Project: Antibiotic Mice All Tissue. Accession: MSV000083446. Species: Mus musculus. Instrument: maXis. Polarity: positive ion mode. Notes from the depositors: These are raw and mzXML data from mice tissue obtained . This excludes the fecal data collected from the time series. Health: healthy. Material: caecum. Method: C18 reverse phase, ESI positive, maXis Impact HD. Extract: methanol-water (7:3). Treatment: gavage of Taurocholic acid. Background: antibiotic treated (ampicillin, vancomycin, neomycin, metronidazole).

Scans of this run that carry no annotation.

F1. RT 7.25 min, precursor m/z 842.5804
546.3486[100],
487.2724[40],
547.3494[39],
146.9819[13],
341.3002[9],
488.2867[8],
546.2874[7],
548.3538[7],
489.2794[6],
546.2548[6],
86.0981[5],
186.0722[5],
305.1710[5],
477.1990[4]

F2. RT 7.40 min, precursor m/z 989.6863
524.3680[100],
525.3702[24],
104.1067[10],
184.0739[7],
526.3719[6],
546.3539[4],
547.3539[2],
525.2963[2],
506.3545[1],
507.3684[1],
185.0578[1]

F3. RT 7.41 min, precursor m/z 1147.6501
524.3696[100],
546.3461[41],
525.3737[39],
104.1081[10],
525.2025[9],
184.0728[9],
547.3480[8],
646.2461[6],
526.3717[5],
698.3149[5]

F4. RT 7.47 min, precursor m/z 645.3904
469.3653[100],
470.3712[32],
199.0282[23],
469.2611[16],
165.0958[14],
167.0943[11],
645.3877[9],
231.0588[8],
180.9975[8],
574.4186[8],
352.1334[7],
261.2178[7],
346.2426[7],
179.7912[7]

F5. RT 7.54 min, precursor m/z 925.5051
337.2676[100],
338.2671[52],
473.2598[12],
921.9734[8],
335.2535[7],
211.0213[6],
164.0525[6],
491.2672[6],
625.1061[6],
201.0294[6],
788.4680[6],
908.4733[6],
307.2514[5]

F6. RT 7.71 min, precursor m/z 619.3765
540.0012[100],
477.9884[33],
558.0219[31],
415.9691[27],
165.0963[16],
475.9898[16],
199.0261[15],
413.9745[13],
457.9750[13],
393.9766[11],
455.9579[11],
331.9572[10],
373.9519[10],
559.0106[10]

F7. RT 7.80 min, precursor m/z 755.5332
184.0710[100],
401.2606[57],
377.2636[18],
402.2619[13],
378.2619[7],
403.2724[5],
185.0756[3],
125.0024[1],
95.0852[1],
379.2712[1]

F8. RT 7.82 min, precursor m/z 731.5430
377.2654[100],
184.0729[41],
378.2633[24],
379.2750[5],
185.0811[3],
157.0699[2],
185.0667[2],
175.1533[2],
173.0223[2],
376.2986[2],
401.2356[2],
335.0524[1],
339.1006[1],
341.1850[1]

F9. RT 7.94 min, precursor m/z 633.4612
337.2321[100],
633.4669[33],
319.2209[20],
338.2238[17],
320.2212[15],
339.2350[7],
337.1790[5],
614.4337[5],
189.1702[5],
221.1110[5],
173.1336[5],
537.2336[5],
333.0051[5]

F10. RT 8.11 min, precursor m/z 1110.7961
782.5463[100],
783.5537[47],
780.5165[44],
781.5391[31],
784.5291[14],
723.4546[11],
146.9792[10],
721.4365[8],
724.4625[8],
599.4901[7],
782.4236[7],
785.5901[6],
783.4536[5],
725.4193[5]

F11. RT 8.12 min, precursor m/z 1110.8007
782.5665[100],
780.5453[53],
783.5646[31],
781.5615[29],
782.4821[22],
784.5815[13],
721.4923[10],
723.4960[7],
724.4878[6],
782.4207[6],
784.5117[5],
417.2958[4],
577.5274[4],
519.2999[4]

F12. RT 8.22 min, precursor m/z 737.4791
737.4708[100],
184.0684[76],
403.2846[10],
185.0738[9],
640.4202[8],
693.4506[5],
641.4033[3],
719.4610[2],
447.3446[2],
317.0614[2],
403.2361[2],
385.1427[2],
641.4503[2],
404.2761[2]

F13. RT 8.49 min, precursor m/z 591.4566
591.4623[100],
293.2098[40],
321.2327[21],
294.2018[9],
322.2425[7],
95.0831[6],
107.0845[6],
169.1212[5]

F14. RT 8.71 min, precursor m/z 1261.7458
366.1377[100],
204.0854[20],
367.1461[10],
367.1045[4],
205.0910[4],
368.1450[4],
690.2417[4],
555.1858[3],
802.5342[3]

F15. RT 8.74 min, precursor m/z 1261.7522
366.1360[100],
204.0852[17],
367.1375[12],
186.0739[4],
366.0614[3],
205.0920[3],
368.1349[3],
572.5292[2],
147.0613[2],
791.5070[2],
102.0563[2],
184.0741[2],
782.5734[2],
528.2111[1]

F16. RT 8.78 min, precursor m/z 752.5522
184.0720[100],
146.9815[14],
123.1123[12],
361.2671[9],
577.5110[9],
177.1179[9],
750.4849[8],
362.2836[8],
387.2780[7],
390.3014[7],
148.9984[6],
294.3645[6],
183.9988[6],
735.4315[6]

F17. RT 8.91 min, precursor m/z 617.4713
319.2210[100],
321.2399[75],
320.2224[27],
617.4623[16],
322.2379[9],
263.0735[7],
171.0145[6],
179.1489[6],
125.0580[5],
192.1410[5],
615.4446[5],
135.1129[5],
305.1071[5],
190.1346[5]

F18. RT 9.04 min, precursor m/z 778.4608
184.0710[100],
275.0681[32],
350.1057[14],
165.0906[13],
179.0459[11],
172.0585[10],
247.0644[9],
247.0853[9],
146.9802[8],
162.0211[7],
130.0489[7],
277.0579[7],
721.4756[6],
332.0841[6]

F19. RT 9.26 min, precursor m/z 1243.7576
366.1391[100],
367.1382[24],
204.0858[20],
186.0726[7],
205.0969[6],
361.2766[4],
368.1182[4]

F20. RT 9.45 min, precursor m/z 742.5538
184.0717[100],
306.2771[14],
603.5324[13],
599.4921[8],
162.9018[8],
605.5457[7],
87.0564[6],
115.0870[6],
241.1435[6],
103.0744[6],
313.2702[6],
421.3269[6],
185.0701[6],
259.1828[6]

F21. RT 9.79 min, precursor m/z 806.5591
184.0719[100],
175.1343[10],
185.0717[10],
554.4940[8],
104.0774[5],
453.2485[5],
199.0557[5],
261.9582[4],
572.5258[4],
339.3063[4],
627.5572[4],
117.0862[4],
221.1366[4]

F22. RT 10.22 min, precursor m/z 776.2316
355.0666[100],
359.0283[58],
299.0590[44],
223.0605[41],
356.0704[31],
371.1013[31],
429.0901[21],
285.0084[20],
357.0659[18],
360.0288[15],
300.0608[15],
372.1055[15],
373.0949[14],
184.0697[13]

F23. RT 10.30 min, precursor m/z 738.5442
738.5460[100],
117.0903[26],
233.1714[24],
175.1337[22],
505.3311[16],
157.1199[13],
621.4248[13],
447.2913[11],
115.0764[11],
291.2102[10],
99.0822[9],
184.0730[9],
679.4604[9],
389.2443[8]

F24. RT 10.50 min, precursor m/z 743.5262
233.1732[100],
175.1320[94],
117.0901[75],
157.1214[62],
186.1215[44],
244.1624[32],
115.0759[30],
605.5460[30],
273.1857[28],
447.2927[27],
505.3381[25],
197.1130[24],
563.3782[21],
159.1377[20]

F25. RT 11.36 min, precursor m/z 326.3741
186.2195[100],
326.3721[46],
184.2056[21],
187.2241[6],
181.0699[5]

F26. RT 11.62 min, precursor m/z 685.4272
685.4261[100],
216.9189[9],
164.9077[6],
619.4780[6],
133.9904[6],
325.2136[6],
434.0156[5]

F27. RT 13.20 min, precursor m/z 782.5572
184.0723[100],
780.5610[8],
186.1288[4],
185.0728[4],
146.9812[4],
389.3100[3],
723.4935[3],
390.2863[3],
177.1135[3],
780.4696[2],
599.5187[2],
191.1211[2],
103.0762[2],
164.1113[2]

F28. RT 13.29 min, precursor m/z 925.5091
337.2560[100],
337.2717[97],
338.2920[30],
338.2521[19],
338.2326[18],
165.1276[8],
324.9948[8],
149.1382[7],
319.2109[7],
217.0890[6],
337.1552[6],
230.1661[5],
764.5193[5],
921.8896[5]
